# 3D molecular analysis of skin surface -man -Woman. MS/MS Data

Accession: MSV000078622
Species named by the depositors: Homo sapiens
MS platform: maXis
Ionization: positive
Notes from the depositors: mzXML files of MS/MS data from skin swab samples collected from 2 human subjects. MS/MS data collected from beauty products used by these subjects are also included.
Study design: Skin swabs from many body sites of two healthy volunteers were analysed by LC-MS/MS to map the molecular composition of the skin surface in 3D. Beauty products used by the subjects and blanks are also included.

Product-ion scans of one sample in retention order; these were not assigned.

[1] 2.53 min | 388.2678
373.2297, 188; 373.0490, 134; 372.3269, 159; 372.2290, 460; 372.0391, 134; 371.8664, 117; 371.2269, 1000; 370.2184, 138; 366.0231, 63; 353.0346, 243; 327.2035, 176; 293.0405, 163; 283.1762, 180; 222.1372, 130; 177.1105, 105; 133.0868, 239; 128.9557, 172; 119.0865, 125

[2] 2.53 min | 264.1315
247.2378, 863; 243.9265, 883; 237.0309, 628; 231.0438, 510; 206.9361, 745; 202.9740, 569; 190.0016, 745; 189.0867, 314; 189.0362, 765; 143.9142, 745; 142.0301, 1000; 124.9898, 686; 105.8702, 118

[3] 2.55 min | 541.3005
520.7570, 909; 514.0139, 673; 510.4969, 745; 507.4937, 727; 498.4833, 854; 495.7122, 655; 486.1549, 764; 481.2540, 837; 477.1816, 527; 459.2639, 764; 441.8648, 636; 419.1004, 837; 406.8691, 709; 390.9355, 800; 377.2417, 709; 321.9271, 655; 320.9034, 837; 191.9207, 1000

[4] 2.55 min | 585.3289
583.2883, 723; 527.8092, 692; 472.6635, 508; 465.7851, 508; 460.8344, 846; 454.8912, 938; 430.9999, 569; 413.0695, 662; 384.9242, 554; 361.1820, 492; 338.6641, 554; 328.9621, 492; 327.0091, 723; 300.0228, 554; 227.0930, 677; 217.1099, 1000; 205.0200, 615; 152.9179, 662

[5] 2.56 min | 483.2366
481.2156, 488; 444.0130, 337; 441.2962, 488; 441.2293, 337; 425.9712, 535; 422.8520, 547; 419.3774, 1000; 408.9311, 349; 406.2117, 593; 405.8429, 453; 330.9896, 535; 293.1835, 244; 241.8644, 512; 146.9952, 488

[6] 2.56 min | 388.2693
386.3659, 496; 386.2682, 522; 381.1975, 333; 371.2324, 1000; 347.1118, 306; 346.9895, 288; 345.0502, 315; 329.0992, 360; 313.2017, 360; 298.9073, 315; 289.8408, 487; 265.1613, 450; 264.8892, 342; 228.9467, 360; 190.1223, 414; 177.1078, 469; 160.9278, 423; 149.0212, 297

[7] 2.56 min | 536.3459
520.3105, 696; 519.3025, 1000; 498.5203, 363; 489.2274, 363; 469.2397, 422; 467.2418, 559; 437.2139, 373; 415.4101, 559; 389.2222, 510; 370.2298, 343; 348.1431, 490; 299.1963, 471; 295.1798, 431; 289.9966, 480; 256.8173, 579; 221.0887, 529; 213.1993, 569; 160.9556, 510

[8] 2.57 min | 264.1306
250.9995, 230; 242.1055, 853; 238.9981, 558; 226.0535, 771; 219.0518, 836; 177.9875, 574; 176.0712, 639; 163.0293, 606; 145.0213, 639; 144.0000, 935; 139.0486, 410; 110.0332, 1000

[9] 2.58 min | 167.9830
167.9795, 393; 151.1025, 402; 149.9625, 250; 149.1353, 232; 128.9849, 125; 125.9888, 1000; 108.0429, 447; 105.0283, 384

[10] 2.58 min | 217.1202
215.1208, 607; 207.0790, 1000; 200.1378, 661; 192.8809, 804; 173.0954, 589; 159.9875, 571; 131.9277, 89

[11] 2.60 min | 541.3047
539.2656, 721; 539.1686, 737; 521.3015, 688; 519.5041, 1000; 507.5203, 721; 507.4844, 688; 501.8839, 836; 498.4920, 852; 459.2720, 656; 449.2306, 672; 377.0365, 803; 325.7938, 656; 295.2000, 656; 235.9138, 869; 227.8940, 836; 223.9019, 672; 214.8786, 688; 207.9790, 721

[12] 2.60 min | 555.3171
553.2906, 623; 546.5021, 522; 518.2578, 696; 517.9860, 696; 513.2738, 652; 487.0366, 1000; 465.9392, 754; 406.9535, 536; 324.0400, 522; 315.9114, 420; 314.9291, 652; 287.9164, 522; 256.9095, 754; 248.8355, 652; 242.8956, 565; 199.9886, 1000; 132.9696, 449; 115.9696, 522

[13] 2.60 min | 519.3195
516.9043, 367; 503.2710, 667; 501.9329, 667; 498.9952, 384; 498.2000, 783; 480.4681, 267; 479.1302, 650; 478.9211, 533; 478.2465, 650; 453.9449, 667; 446.2625, 900; 444.8640, 1000; 396.9375, 933; 284.9733, 384; 264.1221, 733; 259.9095, 550; 252.0598, 767; 132.9627, 634

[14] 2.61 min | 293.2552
291.2343, 459; 291.0307, 92; 275.1710, 358; 274.2213, 294; 273.2193, 1000; 253.0526, 440; 252.9735, 220; 250.0611, 514; 245.1022, 147; 218.1194, 468; 161.1346, 376; 160.1331, 762; 159.1556, 202; 158.1207, 468; 107.9705, 339

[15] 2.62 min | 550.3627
534.3285, 152; 533.3163, 1000; 528.0328, 85; 527.4827, 130; 527.0105, 128; 525.9866, 100; 480.9918, 96; 447.9497, 102; 445.2503, 81; 423.4942, 94; 403.9569, 91; 383.2316, 195; 347.8423, 85; 336.1859, 104; 283.1634, 81; 239.9619, 89; 239.1458, 104; 177.1128, 175

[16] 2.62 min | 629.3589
627.0475, 647; 619.9977, 765; 609.3478, 574; 596.8007, 662; 568.6718, 368; 568.2212, 677; 565.1047, 471; 556.3041, 397; 546.0326, 544; 531.2059, 574; 513.5490, 721; 511.2835, 603; 507.3053, 559; 389.2415, 368; 351.0483, 515; 345.0204, 485; 261.0978, 353; 231.0376, 1000

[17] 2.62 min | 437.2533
435.2223, 976; 435.0861, 439; 416.2456, 805; 414.2832, 951; 412.2892, 780; 390.7897, 195; 326.8506, 780; 317.9872, 683; 301.7862, 1000; 264.8178, 829; 231.0073, 854; 198.9658, 341; 198.9434, 780; 175.0774, 902; 160.0833, 146; 123.1127, 829

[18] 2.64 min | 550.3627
535.3144, 102; 534.3143, 427; 533.3156, 1000; 527.5027, 113; 527.0187, 215; 509.4840, 112; 489.2900, 135; 471.4918, 100; 431.0204, 104; 339.2049, 154; 327.2193, 123; 321.1964, 96; 297.3029, 98; 239.1490, 152; 189.1126, 112; 183.9592, 102; 133.0856, 187; 95.0126, 102

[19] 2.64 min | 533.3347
489.2832, 530; 427.2388, 657; 403.9610, 579; 401.2384, 657; 393.3782, 667; 357.2238, 490; 350.9105, 530; 321.2206, 569; 295.1763, 500; 240.1654, 569; 233.1443, 1000; 227.0209, 461; 221.1389, 471; 219.1315, 461; 189.1147, 765; 178.1213, 481; 145.0849, 902; 133.0860, 500

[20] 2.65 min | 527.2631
525.2432, 736; 523.2661, 278; 472.0580, 167; 471.3536, 444; 452.0649, 611; 451.2573, 1000; 443.0448, 611; 398.9143, 819; 373.9601, 528; 367.0094, 611; 282.8073, 625; 202.9002, 208; 127.0131, 653

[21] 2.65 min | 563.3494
527.2377, 662; 507.4534, 634; 501.2871, 676; 483.3249, 718; 481.2679, 620; 480.4902, 901; 476.8815, 563; 473.9186, 803; 470.8915, 662; 449.4249, 704; 358.2009, 592; 314.1996, 1000; 281.1707, 859; 269.1592, 746; 252.9547, 704; 251.1478, 578; 164.9889, 578; 145.0885, 746

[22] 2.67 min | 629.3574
623.1176, 607; 569.8489, 885; 555.8770, 459; 555.2204, 459; 539.9913, 770; 515.6791, 328; 511.2654, 525; 472.9096, 737; 466.9146, 787; 399.1247, 689; 398.9299, 1000; 371.9848, 279; 363.7840, 393; 295.2000, 557; 254.1425, 705; 238.0916, 639; 219.8122, 852; 207.0961, 967

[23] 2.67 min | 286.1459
284.2986, 527; 278.1536, 798; 271.1952, 392; 266.2475, 378; 250.1240, 541; 244.9994, 771; 244.1096, 541; 226.9608, 676; 215.1966, 487; 191.0092, 500; 189.0454, 514; 163.0319, 405; 133.0866, 662; 130.0627, 95; 130.0083, 595; 125.9970, 1000

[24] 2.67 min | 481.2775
479.2870, 957; 479.2476, 696; 477.1159, 304; 466.7083, 130; 439.0416, 739; 407.2385, 978; 394.1833, 804; 346.8113, 587; 344.1671, 565; 326.0201, 1000; 322.2089, 935; 247.9199, 565; 221.7753, 130; 184.9183, 935

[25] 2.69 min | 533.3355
489.2928, 367; 382.9158, 367; 351.1075, 417; 340.2947, 439; 330.9058, 324; 321.1933, 439; 309.1964, 460; 288.0444, 367; 278.1591, 374; 240.1774, 338; 239.1423, 561; 207.1217, 489; 195.1199, 432; 189.1128, 540; 177.1102, 1000; 147.0891, 324; 145.0864, 453; 133.0847, 727

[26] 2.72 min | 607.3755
563.3225, 623; 546.3437, 606; 528.9380, 819; 522.9424, 754; 521.3011, 819; 519.2907, 639; 514.8660, 639; 489.3134, 639; 457.2529, 672; 431.2595, 623; 385.9978, 869; 371.9271, 623; 283.1837, 574; 221.1416, 1000; 207.1189, 639; 189.1110, 1000; 156.9419, 819; 133.0819, 623

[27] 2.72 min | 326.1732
324.1652, 625; 323.6675, 1000; 321.1524, 766; 315.1726, 703; 313.1941, 875; 312.2020, 719; 289.9725, 610; 286.2744, 578; 286.1230, 922; 285.2822, 578; 282.8845, 766; 267.2677, 672; 240.1251, 844; 237.0243, 625; 220.1220, 734; 165.1727, 547; 163.0293, 563; 133.0842, 750

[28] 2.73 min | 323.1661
315.1761, 810; 307.1043, 517; 285.2747, 621; 283.2629, 690; 281.1270, 741; 267.1116, 655; 266.9588, 517; 265.2510, 569; 263.2012, 759; 263.0785, 793; 251.1444, 1000; 207.0531, 569; 189.0426, 724; 175.0272, 638; 167.1141, 897; 164.9018, 741; 157.1189, 810; 138.9054, 724

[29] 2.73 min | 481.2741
479.2475, 1000; 475.5394, 258; 464.0255, 606; 450.8342, 546; 443.1951, 440; 442.9061, 621; 408.9787, 440; 353.8943, 500; 350.3773, 576; 297.9856, 91; 295.9866, 667; 270.8708, 894; 263.8698, 455; 248.8166, 667; 241.9228, 576; 239.1549, 894

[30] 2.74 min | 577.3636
566.8269, 589; 493.6933, 457; 483.5210, 380; 436.0946, 326; 432.9798, 364; 427.2502, 341; 421.0773, 318; 406.9772, 326; 328.1968, 341; 295.1770, 326; 290.0028, 442; 233.1651, 349; 231.1250, 310; 221.1381, 759; 208.8721, 419; 206.9500, 326; 189.1166, 519; 177.1138, 1000
